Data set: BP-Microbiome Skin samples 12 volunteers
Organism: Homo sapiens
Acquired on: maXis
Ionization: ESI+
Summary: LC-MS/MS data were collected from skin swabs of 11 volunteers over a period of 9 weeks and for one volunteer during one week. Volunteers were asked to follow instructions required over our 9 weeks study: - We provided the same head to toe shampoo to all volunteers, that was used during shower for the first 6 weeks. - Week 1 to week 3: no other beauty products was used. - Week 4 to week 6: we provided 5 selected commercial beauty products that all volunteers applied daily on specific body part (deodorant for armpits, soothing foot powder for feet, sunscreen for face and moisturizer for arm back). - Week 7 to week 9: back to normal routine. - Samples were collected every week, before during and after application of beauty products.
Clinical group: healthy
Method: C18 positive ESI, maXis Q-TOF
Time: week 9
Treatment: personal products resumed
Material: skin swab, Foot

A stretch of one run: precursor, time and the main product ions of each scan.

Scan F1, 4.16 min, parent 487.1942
139.1132 36
172.0499 33
177.0927 31
178.0543 32
179.0664 31
191.0721 45
207.1045 39
260.1013 35
278.1923 30
325.1440 100

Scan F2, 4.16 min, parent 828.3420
161.0608 71
181.0511 89
204.0945 74
225.0781 82
328.1016 91
416.1544 100
537.1810 78
563.2168 76
613.2258 76
710.2244 72

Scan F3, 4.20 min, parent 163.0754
84.9593 27
105.0354 67
106.0363 20
127.0895 22
135.0403 21
146.0294 24
146.0678 20
159.0438 11
163.0769 100

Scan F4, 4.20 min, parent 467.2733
99.0827 57
102.1313 49
123.0413 51
213.1017 46
214.1698 46
245.1454 46
251.1231 54
425.3082 45
449.2646 72
467.2732 100

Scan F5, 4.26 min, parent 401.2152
157.0826 100
162.0967 55
176.1019 53
181.0910 50
217.1445 54
261.0960 51
273.1874 53
287.0481 57
349.1920 49
390.6795 50

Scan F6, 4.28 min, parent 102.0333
88.0240 35
99.5344 100

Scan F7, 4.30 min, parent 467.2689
99.0471 46
121.0363 43
165.1404 41
175.1115 37
178.1418 45
223.1615 38
281.1444 38
294.1475 34
313.2332 37
467.2722 100

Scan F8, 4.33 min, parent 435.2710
129.0918 33
163.1131 26
181.1267 37
201.1260 32
219.0703 28
322.1985 29
348.2193 46
404.4567 30
414.2299 28
435.2715 100

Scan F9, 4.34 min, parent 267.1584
77.9930 4
97.0648 39
165.1250 38
177.0555 18
191.1488 20
210.9151 24
232.1198 27
237.1409 35
259.0826 14
267.1548 100

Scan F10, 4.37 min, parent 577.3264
109.0593 86
123.0809 100
179.1087 94
188.1484 96
189.1176 96
207.1442 96
210.0786 88
243.1106 90
522.3423 84
575.2462 84

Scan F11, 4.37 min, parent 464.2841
179.1379 57
193.1161 58
227.1343 58
237.1500 59
259.1465 57
349.0432 55
409.2562 59
429.1207 62
430.2689 100
449.2595 82

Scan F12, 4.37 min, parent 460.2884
153.0911 91
154.0642 100
155.1121 78
165.1224 79
181.1229 84
223.1256 88
239.9963 93
255.1204 91
274.1551 91
327.1943 79

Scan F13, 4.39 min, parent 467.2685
125.1004 56
132.1154 60
167.1054 54
209.0598 66
223.0899 62
278.1721 59
352.1809 63
465.2082 100
465.2437 64
467.2680 73

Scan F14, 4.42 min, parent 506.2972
153.0936 49
184.1642 52
227.1219 72
245.1379 76
251.1250 57
263.1202 50
283.1519 59
319.1539 56
335.1997 54
472.2689 100

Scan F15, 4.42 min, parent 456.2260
123.0787 42
203.1043 39
211.0906 37
212.0978 45
239.1212 39
257.0993 44
267.1218 66
298.0400 43
437.2800 40
456.2229 100

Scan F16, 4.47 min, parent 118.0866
88.1808 25
118.0864 100

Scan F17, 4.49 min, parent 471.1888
132.0859 32
149.0961 34
227.0579 36
251.2081 35
301.0943 57
307.0960 30
353.1221 31
399.2645 43
417.2641 30
471.1887 100

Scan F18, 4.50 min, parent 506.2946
121.0997 53
163.1208 56
176.1204 52
186.1198 58
229.0590 57
245.1356 98
283.1514 100
301.1633 75
303.1686 53
471.2640 91

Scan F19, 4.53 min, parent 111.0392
87.0011 64
90.5252 60
93.0702 43
97.0275 45
97.5256 57
98.5114 100
99.5303 73
109.5186 43

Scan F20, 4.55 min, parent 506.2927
149.0933 57
164.1149 55
227.1272 83
235.1736 64
283.1510 87
301.1754 70
453.2477 100
454.2488 89
471.2561 57
473.2732 71

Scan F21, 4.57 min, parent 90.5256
88.0248 100

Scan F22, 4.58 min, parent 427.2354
127.1118 100
149.0936 76
152.1113 73
163.1182 65
186.1496 68
207.0985 69
221.1584 66
239.1349 68
254.9745 69
410.2543 66

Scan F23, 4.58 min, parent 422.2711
97.1040 24
173.1199 21
189.1139 36
227.1326 21
253.0813 20
273.1029 21
311.1466 22
367.2007 24
387.2365 100
388.2356 33

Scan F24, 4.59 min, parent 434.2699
97.1059 69
108.0879 76
123.1140 72
125.0962 66
187.0892 63
207.0899 72
217.1473 80
226.1050 72
400.2322 100
408.1953 73

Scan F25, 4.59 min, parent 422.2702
140.0713 32
172.1148 33
227.1268 53
245.1379 40
275.1302 34
369.2107 33
370.2331 42
387.2373 100
387.3073 32
388.2469 55

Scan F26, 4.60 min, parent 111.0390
96.0089 55
97.0256 100

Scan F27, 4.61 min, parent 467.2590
127.0736 59
140.0692 50
142.9373 48
179.2018 52
181.0801 100
293.2205 58
350.9211 49
363.1623 50
409.4290 52
433.1616 58

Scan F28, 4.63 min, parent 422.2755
125.1048 86
126.0962 76
139.0380 85
149.0959 74
167.0668 76
167.1105 75
180.0463 75
220.9247 100
307.2419 75
374.2584 88

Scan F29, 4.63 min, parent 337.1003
81.0596 53
123.0764 47
127.0714 53
133.0974 64
172.1409 80
196.1390 59
220.0982 54
277.1452 68
335.2147 71
337.1022 100

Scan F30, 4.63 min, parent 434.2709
99.0845 50
154.1184 47
156.0667 57
159.0786 57
209.1201 100
220.0657 55
227.1253 90
229.1369 50
238.9380 48
361.2668 58

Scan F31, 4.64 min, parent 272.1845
93.0664 50
109.1029 49
125.0960 64
143.0657 54
195.1364 53
210.8399 49
225.2150 55
255.1590 100
256.1626 72
272.1884 56

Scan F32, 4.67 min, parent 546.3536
89.0659 88
174.0975 100
174.1368 89
199.1098 97
206.1670 92
223.1287 89
224.0353 89
307.0959 94
378.1569 89
422.7863 97

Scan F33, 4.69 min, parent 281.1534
107.0490 41
123.0479 41
133.0680 45
137.0994 49
145.0964 42
173.1205 41
185.0934 39
188.1158 49
211.0750 75
281.1501 100

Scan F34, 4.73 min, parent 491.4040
113.0648 29
192.1478 33
207.1386 30
208.1469 30
240.2318 100
240.2644 29
254.1974 41
295.0754 29
361.1273 33
481.7728 31

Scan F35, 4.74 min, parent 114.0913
99.6612 20
114.0915 100

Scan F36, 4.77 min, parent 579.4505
135.1210 38
229.1460 28
240.2296 100
279.2042 28
340.2225 34
377.2023 30
379.2397 34
541.9778 28
577.3229 51
579.4581 55

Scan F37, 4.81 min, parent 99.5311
97.0295 100
99.5334 42

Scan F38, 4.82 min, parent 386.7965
107.0872 60
125.0938 44
131.0483 52
219.1409 48
237.1960 49
240.1443 43
240.2304 100
278.0927 49
303.2239 43
378.2844 76

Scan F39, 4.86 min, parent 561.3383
107.0837 94
143.1132 91
167.1568 77
189.1012 89
197.1314 77
239.1379 90
293.2172 84
321.2169 85
443.2989 84
561.3329 100

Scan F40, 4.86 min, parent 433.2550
93.0703 85
154.1012 93
185.1420 100
227.1286 84
228.1391 91
229.9653 87
369.6655 88
375.1744 81
431.1740 84
431.3414 91

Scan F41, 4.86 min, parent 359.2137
105.0365 15
155.1047 17
163.0738 100
163.0927 19
243.1107 18
305.2105 16
316.8849 24
323.1794 23
326.2170 15
341.2097 16

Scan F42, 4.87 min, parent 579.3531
153.0886 47
179.1034 45
213.1128 67
215.1248 58
242.1538 44
385.2313 64
576.1642 62
576.3341 79
577.3371 61
579.3580 100

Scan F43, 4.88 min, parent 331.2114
95.0851 25
111.0823 28
125.0974 30
139.0732 24
143.1061 26
149.0575 100
165.1249 28
171.0967 31
189.1168 60
313.1925 42

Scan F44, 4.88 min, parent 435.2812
121.0428 17
127.1185 19
139.0470 33
154.0222 28
174.1367 24
271.0993 19
315.2310 18
360.2098 21
376.9979 18
435.2843 100

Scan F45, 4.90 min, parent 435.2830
121.0416 22
125.0967 19
127.1185 15
139.0487 24
150.8439 15
178.1682 14
216.9832 13
388.3097 16
433.2465 33
435.2844 100

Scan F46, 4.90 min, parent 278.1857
105.0711 35
161.0706 44
164.9258 36
173.0838 29
193.0968 36
201.1457 31
207.0632 35
220.1927 30
257.1248 29
278.1880 100

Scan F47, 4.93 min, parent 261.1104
143.1084 17
147.0833 12
160.0504 41
192.9366 42
220.9366 11
240.1195 39
251.0850 65
261.1090 100

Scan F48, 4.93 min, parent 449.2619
107.0672 47
114.1219 59
121.0406 100
133.0618 47
147.1201 53
159.1062 53
166.0970 50
227.1283 69
353.2002 50
414.2614 49

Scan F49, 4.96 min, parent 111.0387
74.9767 26
87.0085 24
88.0240 100
92.0490 21
96.0120 30
98.8512 15
98.9085 3
99.8816 17
102.0288 9
108.0176 22

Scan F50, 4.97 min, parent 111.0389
91.0284 100
92.9858 39
97.0295 66
99.0133 42
102.0307 51

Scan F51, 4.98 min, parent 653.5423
101.0552 22
143.1108 31
181.1068 24
189.1066 31
335.2146 22
338.2652 100
339.2639 49
442.2278 25
500.1747 24
569.1993 24

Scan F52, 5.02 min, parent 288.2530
88.0743 78
113.0604 87
159.0335 82
220.9336 62
230.1039 74
235.1673 67
235.2036 52
242.1228 67
251.1983 67
252.1760 100

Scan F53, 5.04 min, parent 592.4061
141.0872 40
159.1213 40
165.1301 39
227.1263 100
228.1271 53
351.2490 53
399.2420 57
439.2642 59
539.3687 41
557.3027 49

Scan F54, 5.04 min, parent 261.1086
101.0573 61
105.0691 100
147.1195 54
178.1469 24
185.1555 66
219.9774 93
227.1494 70

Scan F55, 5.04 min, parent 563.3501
139.0709 55
149.1324 52
193.1217 49
211.1432 45
275.1962 54
295.1471 57
407.2319 50
485.1559 54
561.3283 100
563.3577 59

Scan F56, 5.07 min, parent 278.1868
125.1005 90
127.1297 75
131.1029 75
133.0654 70
135.1164 90
149.0281 85
181.1215 100
205.1049 94
222.8437 91
257.0164 75

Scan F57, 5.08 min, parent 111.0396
79.0180 60
79.8898 13
87.0049 42
96.0100 53
97.0276 50
99.0134 100
100.0337 50

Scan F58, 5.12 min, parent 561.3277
177.1111 66
181.1230 65
215.1075 64
285.1046 66
349.2551 62
387.2437 67
424.2796 64
525.2954 81
541.3259 67
561.3312 100

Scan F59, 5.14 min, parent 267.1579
121.0976 50
207.1387 58
209.1118 40
224.9856 38
226.9459 24
233.1691 38
247.1414 34
251.1105 39
251.1987 26
267.1576 100

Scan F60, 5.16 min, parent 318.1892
95.0833 21
113.0589 100
113.0775 14
133.0999 13
149.0598 18
210.1249 17
223.0605 14
261.1025 16
282.1720 14
285.1887 12

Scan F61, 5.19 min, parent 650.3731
203.1783 86
228.1288 100
305.0721 87
335.1790 83
401.2414 73
445.2606 71
541.8170 73
544.3093 81
635.3839 83
647.4035 91

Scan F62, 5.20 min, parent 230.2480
82.0291 13
95.0891 15
149.0161 12
150.1344 11
176.1284 11
184.0699 14
212.2407 12
213.2415 11
213.9167 13
230.2466 100

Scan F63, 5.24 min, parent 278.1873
131.0847 49
143.1085 100
148.1267 80
176.1098 75
177.1269 77
194.0898 70
220.0629 43
233.1262 52
244.1874 62
261.2147 54

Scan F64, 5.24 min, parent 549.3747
121.1040 38
155.0676 33
294.1813 37
355.2244 32
363.2042 44
363.2989 34
514.3497 32
547.2202 33
547.3625 55
549.3737 100

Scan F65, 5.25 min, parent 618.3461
151.0369 50
171.0964 50
177.0872 47
227.1298 100
413.2026 77
427.2286 69
465.9095 48
567.3483 53
583.3111 51
615.3642 80

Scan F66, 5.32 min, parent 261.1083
91.0523 42
103.0393 55
105.0671 43
111.0865 38
132.9737 54
195.1881 37
221.0164 39
224.1751 41
261.1106 100

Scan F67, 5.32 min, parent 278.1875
81.0722 23
105.0691 24
178.0726 25
181.0882 32
220.9408 28
223.1286 24
247.2068 28
261.1890 33
261.2275 26
278.1897 100

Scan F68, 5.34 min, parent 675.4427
107.0899 36
176.1177 33
187.1137 34
247.1537 33
259.1672 32
271.0928 38
361.1877 34
366.8846 32
437.1943 100
653.7483 33

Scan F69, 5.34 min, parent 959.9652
267.1306 50
268.2755 100
285.1180 48
407.1558 50
429.0303 44
438.2283 58
451.2686 45
506.1191 44
510.3946 62
941.9823 56

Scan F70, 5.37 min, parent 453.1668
109.1008 37
123.0853 35
141.1249 35
151.0954 36
172.1461 36
209.1144 37
259.2136 38
343.2402 40
409.2719 55
453.1622 100

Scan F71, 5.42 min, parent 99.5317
79.0162 10
88.0239 27
89.0208 46
97.0294 100

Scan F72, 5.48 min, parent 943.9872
127.0738 20
133.0930 20
225.9677 18
357.1736 19
407.1761 17
465.2365 21
483.2971 18
566.7557 19
725.3977 18
943.9934 100

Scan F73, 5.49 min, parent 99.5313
88.0241 34
90.5267 40
97.0253 57
99.5317 100

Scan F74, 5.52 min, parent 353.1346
111.0803 19
117.0887 20
165.1276 18
173.9376 21
181.1205 18
224.1455 18
313.2156 23
321.2457 21
351.2419 20
353.1342 100

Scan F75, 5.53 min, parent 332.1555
98.1017 10
105.0316 13
148.9872 46
149.0593 100
149.9907 10
155.1098 16
166.9965 11
216.1584 9
297.2171 11
315.2171 9

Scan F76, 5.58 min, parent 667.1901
135.1142 11
247.0851 8
254.1753 8
301.8548 8
337.0992 16
338.1148 9
353.0784 100
354.0848 12
355.0768 11
665.2283 8

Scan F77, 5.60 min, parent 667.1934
197.1149 9
221.2709 10
293.1869 9
338.1072 9
353.0781 100
353.1378 15
354.0847 32
460.2377 9
609.2996 10
663.3087 9

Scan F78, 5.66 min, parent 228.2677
111.1138 24
149.0646 27
182.0886 27
189.0276 18
209.1577 22
228.2662 100

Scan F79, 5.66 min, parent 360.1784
105.0363 38
111.1177 35
149.0597 37
163.0770 100
190.9538 58
221.1348 33
308.6970 36
327.2593 32
333.1582 32
341.1294 62

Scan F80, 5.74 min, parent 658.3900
99.0470 50
102.0710 41
169.1107 43
227.1252 43
228.1302 68
352.2446 45
397.2274 100
491.2745 45
509.2859 45
658.3861 55

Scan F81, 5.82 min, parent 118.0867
117.5732 11
117.6745 11
117.9766 21
118.0862 100
118.1948 9
118.2099 8

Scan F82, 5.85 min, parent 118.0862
118.0861 100
118.1070 19
118.4174 3

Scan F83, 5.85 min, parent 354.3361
109.1009 72
130.0489 71
178.0462 78
213.1497 68
219.2027 86
224.1543 100
236.9176 71
238.0173 86
263.1783 72
347.9152 85

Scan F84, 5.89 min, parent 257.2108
102.0911 42
109.1009 39
123.1184 47
140.0713 42
163.0829 53
209.1893 49
229.2003 41
239.1534 36
240.1689 40
257.2076 100

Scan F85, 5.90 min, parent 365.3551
95.0871 31
203.1780 30
217.1385 28
219.7770 29
237.1317 40
272.9124 31
320.2954 60
321.2917 26
329.2112 33
365.3499 100

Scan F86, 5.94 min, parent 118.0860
102.0549 13
118.0864 100

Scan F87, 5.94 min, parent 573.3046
98.9798 53
197.1147 52
211.1316 50
219.1408 50
253.1620 56
313.2725 100
314.2682 85
317.0598 53
334.9237 52
439.3233 55

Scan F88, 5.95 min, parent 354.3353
80.9505 24
97.1040 19
109.0988 33
145.0676 20
160.1259 20
211.1374 20
247.2412 20
303.1892 21
350.2476 23
354.3361 100

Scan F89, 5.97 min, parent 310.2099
99.0806 23
114.0901 13
131.0824 13
137.1039 12
165.0870 19
193.1208 100
195.1326 14
235.2070 13
249.1578 13
291.1936 36

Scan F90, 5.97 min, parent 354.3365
83.0186 25
109.1029 24
142.9373 25
165.1684 29
192.1092 23
230.1522 24
263.2393 23
312.3083 23
326.1847 35
354.3347 100

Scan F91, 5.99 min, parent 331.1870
99.0608 29
102.0368 27
105.0344 31
149.0591 100
171.0966 29
189.1176 35
240.2212 30
250.2603 29
253.2114 68
277.2545 29

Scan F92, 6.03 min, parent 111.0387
79.0022 72
80.0018 17
88.0252 100
97.0256 56
99.0134 61
100.0327 60

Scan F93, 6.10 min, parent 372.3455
98.0563 48
180.0304 48
242.2404 69
263.0814 51
306.3124 52
312.3153 48
336.3266 100
337.3235 68
354.3257 59
357.2880 53

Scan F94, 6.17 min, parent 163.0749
91.0542 30
105.0355 99
122.0641 4
125.9981 38
143.9921 24
163.0777 100

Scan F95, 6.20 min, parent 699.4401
167.0695 26
205.0980 21
231.1184 21
233.1203 23
293.2173 23
403.2303 23
446.0951 20
488.3093 20
635.3779 21
699.4394 100

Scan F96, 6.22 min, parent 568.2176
149.0613 100
189.1069 21
191.1463 26
193.0850 44
209.1147 22
341.1060 35
394.2003 25
482.2446 22
552.1612 26
566.3914 22

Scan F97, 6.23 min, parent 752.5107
117.0995 53
140.0668 48
275.1372 48
365.1318 48
461.1978 52
480.3388 46
519.1992 62
613.0839 47
735.4661 46
752.5048 100

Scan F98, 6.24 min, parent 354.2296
107.0693 49
109.1009 50
121.0603 57
137.1319 57
211.2059 100
220.9367 56
249.1955 52
337.2073 53
337.2708 53
338.3376 68

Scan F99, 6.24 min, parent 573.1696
175.1272 29
177.1092 30
190.1223 27
287.2130 31
308.2535 31
349.1733 31
369.1880 28
371.2956 28
503.3412 27
573.1667 100

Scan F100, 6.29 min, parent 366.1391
163.0803 5
221.1911 5
226.1650 6
243.0676 6
243.0961 10
259.0060 6
291.2058 5
322.3093 34
323.3151 9
366.1377 100

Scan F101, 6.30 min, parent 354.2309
123.1208 39
144.0281 39
163.1463 34
171.9847 39
211.2055 100
227.1346 32
229.0862 32
247.2290 33
317.2357 41
354.2306 31

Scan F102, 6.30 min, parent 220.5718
79.9308 48
105.0319 84
106.0373 72
158.8483 49
160.9883 53
163.0752 53
179.0028 47
179.0983 51
197.0069 84
209.0650 100

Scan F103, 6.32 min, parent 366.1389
163.0776 5
164.0794 5
241.8510 5
244.1099 5
252.1352 5
265.2543 5
322.3091 26
323.3091 8
327.3816 5
366.1380 100

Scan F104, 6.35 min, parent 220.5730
90.9727 36
96.0472 34
105.0321 100
112.9930 46
158.9986 32
163.0740 50
185.1584 41
188.1131 36
209.0670 64
218.0692 33

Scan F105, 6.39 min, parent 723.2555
175.1108 60
227.1264 100
243.1698 66
258.2834 66
288.9103 55
361.2295 61
379.2325 56
381.1136 81
517.3209 68
667.3028 61

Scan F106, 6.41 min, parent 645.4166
89.0659 58
109.1030 51
317.1740 74
365.1234 100
415.2947 73
453.2699 53
642.7753 53
643.3702 59
643.4660 54
643.7232 53

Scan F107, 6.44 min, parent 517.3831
173.1178 34
177.1639 36
217.1414 39
227.1284 76
241.0755 34
329.2652 43
421.3445 35
481.3521 48
498.4757 36
517.3870 100

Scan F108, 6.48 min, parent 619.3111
170.1023 13
189.1040 12
219.1203 12
285.1415 14
385.2720 13
453.2530 14
539.3513 13
545.2830 13
617.4077 19
619.3055 100

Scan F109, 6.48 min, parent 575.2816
149.0208 25
245.1374 27
273.1490 27
279.1712 46
301.1471 25
319.2072 29
389.2388 28
525.3572 27
557.3306 28
575.2823 100

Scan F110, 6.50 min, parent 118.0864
118.0854 100
118.1082 26

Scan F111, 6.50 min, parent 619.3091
89.0602 21
177.1162 18
309.1335 27
339.7174 20
377.2332 19
499.3590 34
598.4200 18
605.3550 21
617.3430 24
619.3048 100

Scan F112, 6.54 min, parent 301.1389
97.0608 22
129.1142 26
169.0020 18
170.1254 27
247.2597 26
282.2917 22
283.1773 19
283.2209 22
285.2333 24
301.1375 100

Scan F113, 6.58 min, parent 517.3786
111.0404 50
144.0732 61
173.0289 50
246.1359 55
315.2275 50
421.3527 54
492.2663 54
497.3471 100
515.3015 50
515.3659 62

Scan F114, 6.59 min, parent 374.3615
155.0851 43
163.0675 67
169.1186 32
177.0910 31
215.1367 34
263.0849 35
270.9196 34
359.2525 38
372.3522 32
374.3581 100

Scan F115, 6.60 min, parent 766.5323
134.0856 80
265.0846 88
283.0108 75
423.1995 76
485.3884 100
516.3313 79
536.8353 76
545.8219 74
677.6129 77
766.5335 75

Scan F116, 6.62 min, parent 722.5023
88.0576 41
219.1440 69
220.9368 39
247.2021 46
440.2408 39
535.2999 40
569.9499 38
571.3318 39
705.4818 62
722.5060 100

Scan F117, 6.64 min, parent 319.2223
123.1185 36
135.0611 53
211.2300 54
257.1123 56
266.2576 37
276.8379 42
283.2684 36
289.1672 42
301.1921 31
319.2192 100

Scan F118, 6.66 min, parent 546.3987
83.0495 66
201.1431 47
203.1384 69
210.1105 66
217.1591 84
271.2468 49
365.0556 55
452.4748 48
493.3542 55
529.3701 100
